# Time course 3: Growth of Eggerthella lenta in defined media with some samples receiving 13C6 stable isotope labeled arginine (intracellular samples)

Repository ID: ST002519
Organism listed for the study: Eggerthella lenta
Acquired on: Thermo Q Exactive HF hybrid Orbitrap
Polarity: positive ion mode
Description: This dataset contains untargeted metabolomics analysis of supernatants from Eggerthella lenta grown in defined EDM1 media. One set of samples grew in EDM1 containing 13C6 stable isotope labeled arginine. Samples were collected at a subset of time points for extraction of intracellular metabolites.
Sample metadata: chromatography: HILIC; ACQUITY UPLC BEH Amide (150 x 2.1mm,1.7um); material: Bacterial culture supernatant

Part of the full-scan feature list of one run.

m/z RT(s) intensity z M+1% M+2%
214.2101 348 4.1e4 - - -
162.1126 349 1.1e5 - - -
240.2069 349 6.1e4 - - -
197.1295 349 2.9e4 - - -
123.0554 349 2.9e4 - - -
132.0657 351 3.5e4 - - -
195.9936 351 3.4e4 - - -
183.9816 351 3.2e4 - - -
438.3791 351 3.2e4 - - -
214.0534 351 5.9e4 - - -
74.1080 351 4.3e4 - - -
154.0445 351 3.8e4 - - -
198.2371 351 3.1e4 - - -
144.9770 352 6.2e4 - - -
147.9932 352 5.2e4 - - -
142.0006 352 3.2e4 - - -
196.1457 353 3.6e4 - - -
196.1805 354 2.1e5 - - -
215.1051 354 1.4e5 - - -
197.1677 354 1.0e5 - - -
119.0856 354 6.5e4 - - -
324.1840 354 5.0e4 - - -
159.0267 354 4.7e4 - - -
239.1495 354 4.0e4 - - -
213.8668 354 3.9e4 - - -
214.3112 354 3.9e4 - - -
179.0642 354 3.7e4 - - -
183.1130 354 3.3e4 - - -
354.7693 354 3.3e4 - - -
198.1338 354 2.9e4 - - -
80.0496 354 2.9e4 - - -
214.9778 354 6.7e4 - - -
158.0239 355 1.3e5 - - -
214.1226 355 9.1e4 - - -
196.1510 355 8.5e4 - - -
213.2070 355 5.5e4 - - -
214.2050 355 5.4e4 - - -
184.1337 355 3.6e4 - - -
206.0668 356 3.9e4 - - -
98.0136 356 3.0e4 - - -
